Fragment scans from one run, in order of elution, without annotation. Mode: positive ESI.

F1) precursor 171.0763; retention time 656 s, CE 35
89.1104:100 125.1674:2 127.0966:3 130.0882:2 135.1629:6 141.0257:3 143.0357:3 153.1520:22

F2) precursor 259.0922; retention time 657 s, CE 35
130.0535:100

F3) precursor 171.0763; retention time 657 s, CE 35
80.9829:11 99.1351:20 102.1041:41 125.0881:61 127.0853:100 139.0227:32 143.1707:78 150.0871:76 150.8145:82 152.9804:51 153.8347:11 155.8977:13 158.8474:12

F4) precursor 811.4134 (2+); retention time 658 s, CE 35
666.2361:9 666.9613:4 680.2402:45 680.9922:14 722.9523:14 727.9944:7 736.8270:100 737.5179:22 788.3177:15 788.9238:6 793.5161:10 802.0410:5 1065.5411:4 1066.4803:6 1164.5275:7 1165.4771:13 1166.4740:5 1222.5703:8

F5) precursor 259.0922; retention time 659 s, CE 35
130.0436:100

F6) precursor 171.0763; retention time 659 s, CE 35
92.8831:7 109.0838:25 113.0387:32 115.1109:82 124.9541:22 130.0904:34 139.0080:59 143.1795:93 153.1167:100 159.0254:62 162.0298:13

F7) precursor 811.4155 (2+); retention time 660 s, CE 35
666.4323:14 680.2551:51 680.9762:18 722.8583:10 723.4854:7 727.7103:4 728.4565:6 736.7595:100 737.4385:32 788.4977:24 793.7183:12 995.4404:4 1065.4912:5 1066.4773:9 1164.6792:11 1165.5487:20 1166.5212:6 1222.4569:10

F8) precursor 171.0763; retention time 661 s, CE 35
72.0634:100 93.0311:7 97.0705:11 99.0755:6 108.9993:8 110.8833:22 113.1143:6 114.9419:13 125.0638:30 127.0408:26 135.0857:46 143.1268:96

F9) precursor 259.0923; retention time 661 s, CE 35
130.0373:100

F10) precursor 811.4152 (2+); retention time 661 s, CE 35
666.3931:12 680.3194:44 681.0645:11 722.8533:9 723.7064:3 727.9736:4 736.9305:100 788.4916:15 793.3141:3 794.0829:4 801.9193:3 995.4664:3 1065.4780:3 1066.5125:7 1164.5057:7 1165.5010:15 1166.5283:6 1222.5636:7

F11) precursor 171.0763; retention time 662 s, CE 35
69.0652:10 96.9483:6 98.9964:3 113.0705:4 130.9833:5 139.0552:7 141.1532:4 143.1873:39 150.0462:7 153.1196:100 153.9658:10 158.9850:7 162.0137:15

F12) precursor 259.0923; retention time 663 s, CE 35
130.0487:100

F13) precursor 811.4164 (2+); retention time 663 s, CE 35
666.2408:15 666.8961:5 680.2451:54 680.9651:16 722.7797:12 723.4501:5 728.1844:6 736.7844:100 737.4715:36 788.3003:14 788.9902:9 794.0167:7 1065.4639:5 1066.4067:8 1164.4674:8 1165.4841:19 1166.4609:8 1222.5159:8

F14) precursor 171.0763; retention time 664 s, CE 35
67.0510:3 72.0766:11 89.0472:100 100.8752:3 110.9998:3 113.0793:4 115.1378:2 139.0459:2 153.0989:11

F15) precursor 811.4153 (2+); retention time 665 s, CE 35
308.2921:4 666.1524:14 666.8831:4 680.2325:49 680.8782:13 722.8301:9 723.5584:4 728.1473:5 736.6896:100 737.4708:39 788.5757:25 793.3146:5 794.0909:8 1066.4414:8 1164.4834:9 1165.5433:19 1166.5504:6 1222.4769:7

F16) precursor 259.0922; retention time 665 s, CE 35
130.0681:100

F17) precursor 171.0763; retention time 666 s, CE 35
98.9454:12 112.0135:12 112.9736:7 114.9632:22 126.9722:14 129.0561:29 135.1473:20 139.0508:36 139.8556:13 145.1608:14 152.9658:100 156.1992:13

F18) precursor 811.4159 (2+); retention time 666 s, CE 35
666.3441:17 680.3268:55 722.7795:13 723.5992:6 727.7621:4 736.8080:100 737.5436:26 788.5617:22 793.6955:10 794.4572:4 802.0712:5 1065.4033:3 1066.4434:8 1164.4834:8 1165.5272:21 1166.4998:6 1221.5425:4 1222.5726:9

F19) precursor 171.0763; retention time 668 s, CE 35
69.0895:10 73.1064:10 86.1140:3 99.1123:5 101.0977:7 111.0675:18 127.0920:11 129.0973:31 143.0571:45 149.1823:15 153.1117:100 154.9677:14 156.0425:23

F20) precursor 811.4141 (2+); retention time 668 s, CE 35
666.2113:10 666.9488:3 680.2829:36 680.9553:11 722.8293:9 728.1677:6 736.9321:100 737.9558:5 788.5374:23 793.3331:4 794.0398:8 995.4441:4 1065.5133:4 1066.4500:7 1164.5476:7 1165.5425:15 1166.6226:5 1222.5378:6

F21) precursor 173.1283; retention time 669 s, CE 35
55.0829:2 99.0504:3 112.8628:2 115.1562:6 115.9363:3 117.0615:7 126.9952:17 132.1205:52 143.0489:4 145.1916:59 146.1471:7 152.1439:11 155.0808:100 166.0574:3

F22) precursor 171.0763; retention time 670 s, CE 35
89.0732:100 127.0198:3 139.0936:5 143.0357:12 153.0987:22

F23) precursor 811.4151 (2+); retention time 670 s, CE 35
666.2189:11 680.2850:52 681.0450:12 722.8015:11 723.4783:4 728.1188:7 736.7972:100 737.4748:34 788.4967:25 793.3409:4 793.9689:8 995.5070:4 1065.4343:4 1066.4910:7 1164.5734:7 1165.5265:17 1166.5950:5 1222.5037:9

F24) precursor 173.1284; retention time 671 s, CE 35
127.1248:4 132.1216:4 156.1686:2 164.1817:100 164.8475:96

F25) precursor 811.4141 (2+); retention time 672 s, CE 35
666.3544:18 679.8539:8 680.5129:55 722.5716:4 723.2073:13 727.7502:3 728.4410:4 736.7808:100 737.4756:30 788.5240:27 793.7129:9 1065.4182:4 1066.4774:7 1067.4297:3 1164.5338:9 1165.5415:21 1166.5396:5 1222.4830:8

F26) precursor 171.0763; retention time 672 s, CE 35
88.0819:5 89.9202:20 97.0429:12 98.9674:14 114.0657:5 127.1513:41 128.0973:25 129.1427:31 133.1439:9 139.1826:62 143.0672:100 148.1832:31 153.0723:99 157.1720:31

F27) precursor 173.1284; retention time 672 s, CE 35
87.1055:2 89.0706:2 94.9904:3 97.0528:7 99.9388:9 101.1113:3 116.0122:4 125.0907:2 127.1397:41 129.0675:6 141.1677:2 145.1696:57 155.0158:100 160.1712:4 165.1414:4

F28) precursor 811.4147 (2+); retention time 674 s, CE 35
666.4059:16 680.2422:47 680.9182:11 722.7730:11 723.4583:7 727.8013:3 736.7940:100 737.4732:38 788.4058:21 789.1403:5 793.7621:10 802.0891:3 995.3732:5 1066.4413:9 1164.4536:8 1165.5247:18 1166.5267:7 1222.6196:6

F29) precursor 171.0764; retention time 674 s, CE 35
89.0930:100 124.9794:2 127.0769:2 130.1105:2 143.0811:9 153.0247:35

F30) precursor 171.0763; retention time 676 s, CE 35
89.1158:100 99.1372:6 101.0877:6 125.1174:7 127.0716:6 127.8582:5 153.1432:52 155.9965:2

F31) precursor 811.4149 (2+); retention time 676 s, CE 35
666.4174:15 679.8161:8 680.4998:43 722.8262:15 723.6393:3 728.0724:4 736.4380:19 737.1311:100 788.5291:20 793.6199:8 801.9109:4 995.4962:3 1065.5656:4 1066.4543:6 1164.4532:8 1165.5115:17 1166.5391:5 1222.5594:7

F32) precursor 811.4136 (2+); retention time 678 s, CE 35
666.4935:14 680.2391:51 680.9883:16 722.8898:15 723.6812:6 736.7613:100 737.5013:36 788.5361:23 793.3207:4 794.0790:7 995.2852:4 1066.5342:9 1164.6642:9 1165.5361:20 1166.5099:4 1221.6250:4 1222.5464:8 1223.5510:4

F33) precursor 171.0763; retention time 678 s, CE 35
89.1270:100 112.9355:4 115.1279:8 143.1130:4 150.1776:8 153.1040:30 162.1149:2

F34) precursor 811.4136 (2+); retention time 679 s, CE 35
666.0736:12 666.9752:4 680.2025:47 680.9172:20 722.7444:14 723.5390:5 728.3211:6 736.7576:100 737.4649:44 788.3609:15 789.0532:10 793.7327:14 1066.4666:7 1164.6779:10 1165.5503:18 1166.5461:7 1222.4868:8 1223.5400:4

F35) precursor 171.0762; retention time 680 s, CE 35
70.9666:11 72.8823:22 81.1098:7 86.1055:14 95.0808:6 99.0988:50 111.1035:32 112.9341:55 125.0861:8 130.1573:19 139.1237:52 141.1118:14 143.1339:20 143.9762:12 150.0568:16 153.1116:100 156.1390:34

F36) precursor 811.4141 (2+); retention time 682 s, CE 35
666.2411:11 666.8853:4 680.2272:47 680.9481:16 722.5263:5 723.2111:13 728.0391:5 736.7635:100 737.4584:28 788.2979:17 788.9638:7 793.6693:12 1065.4181:4 1066.5043:6 1164.5801:10 1165.5085:18 1166.5950:6 1222.5154:8

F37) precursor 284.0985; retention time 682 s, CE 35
152.0723:100

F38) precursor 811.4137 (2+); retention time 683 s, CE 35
666.2791:10 666.9772:5 680.1703:46 680.9976:20 722.8354:13 728.1339:6 736.7616:100 737.4660:31 788.5087:23 793.2845:4 794.0670:11 995.4343:4 1065.6390:5 1066.5322:8 1164.4254:7 1165.4890:20 1166.5281:8 1222.4270:8

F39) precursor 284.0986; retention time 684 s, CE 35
152.0427:100

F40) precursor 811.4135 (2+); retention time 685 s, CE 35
666.3663:18 671.4749:4 680.1998:58 680.9033:20 722.7814:13 723.4929:4 736.7653:100 737.4740:34 788.5276:27 793.2718:5 794.0656:8 802.0594:4 1065.4355:6 1066.4022:10 1164.5792:8 1165.5166:21 1166.5603:7 1222.5400:8

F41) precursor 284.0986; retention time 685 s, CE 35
152.0764:100

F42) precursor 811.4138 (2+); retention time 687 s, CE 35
665.7678:6 666.5512:13 680.2286:54 680.9529:14 722.8255:13 723.5408:5 728.1440:7 736.7584:100 737.4933:33 788.3162:14 789.0044:7 793.5207:12 1065.4680:5 1066.4482:9 1164.5841:12 1165.5076:19 1166.4672:7 1221.7363:5

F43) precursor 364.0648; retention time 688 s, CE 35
135.1022:3 152.0356:100

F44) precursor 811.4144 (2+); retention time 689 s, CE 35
439.2148:3 666.2284:12 680.2258:35 681.0143:15 722.8588:8 727.9581:3 736.8967:100 737.8901:5 788.2746:14 788.9416:6 793.5650:10 1065.4386:4 1066.5123:7 1164.4639:6 1165.4978:15 1166.4116:4 1221.5684:3 1222.5725:6

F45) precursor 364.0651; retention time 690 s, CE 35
135.0812:3 152.0966:100

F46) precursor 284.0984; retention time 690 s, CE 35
152.0189:100

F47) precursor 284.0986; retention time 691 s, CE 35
152.0962:100

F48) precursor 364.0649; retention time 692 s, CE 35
135.1090:3 152.0471:100 217.0837:7

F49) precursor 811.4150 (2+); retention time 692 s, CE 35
666.1589:10 680.1943:37 680.9144:15 722.7568:11 723.4778:4 728.1295:6 736.3673:10 737.1022:100 788.5085:22 793.6758:8 794.6335:2 995.4749:3 1065.5123:5 1066.4399:5 1164.4550:7 1165.5367:17 1166.5135:5 1222.4507:8

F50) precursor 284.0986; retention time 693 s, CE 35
152.0836:100

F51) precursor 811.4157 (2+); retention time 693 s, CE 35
665.7094:4 666.4777:14 680.2311:52 680.9738:14 722.7628:14 723.5494:5 728.0389:8 736.7067:100 737.4560:32 787.9554:6 788.7750:22 793.6584:10 1065.3724:5 1066.4231:8 1164.5173:10 1165.5227:18 1166.5601:6 1222.5791:7

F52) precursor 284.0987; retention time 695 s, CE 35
152.0492:100

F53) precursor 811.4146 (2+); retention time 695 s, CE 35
666.2581:14 680.2499:54 680.9973:16 723.0344:17 727.7874:5 728.5124:5 736.7819:100 737.4777:35 788.3779:21 788.9785:5 793.6163:11 1065.4877:5 1066.4828:7 1164.4878:9 1165.5281:20 1166.5880:6 1221.5238:4 1222.5254:8

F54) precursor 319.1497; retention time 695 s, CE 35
132.1057:100 188.0239:5 301.0278:2

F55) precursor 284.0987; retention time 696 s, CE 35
152.0634:100

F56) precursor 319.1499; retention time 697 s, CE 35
132.1686:100 188.0719:5 301.1336:3

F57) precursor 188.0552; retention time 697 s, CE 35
170.0521:100

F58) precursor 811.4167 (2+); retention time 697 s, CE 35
666.1821:9 679.9303:12 680.5461:35 722.5535:4 723.2090:9 728.5870:4 736.9396:100 737.8992:4 788.3244:12 789.0921:6 793.6962:9 802.0598:3 1065.4109:3 1066.4808:5 1164.4961:7 1165.5173:12 1166.5990:5 1222.5565:6

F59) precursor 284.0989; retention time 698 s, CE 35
152.0791:100

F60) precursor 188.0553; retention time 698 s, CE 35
170.0949:100

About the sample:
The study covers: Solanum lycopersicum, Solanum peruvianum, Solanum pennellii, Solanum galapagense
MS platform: LTQ-FT (Thermo Fisher Scientific)
This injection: cultivar: LA1589; organism: Solanum pimpinellifolium; tissue: fruit
Data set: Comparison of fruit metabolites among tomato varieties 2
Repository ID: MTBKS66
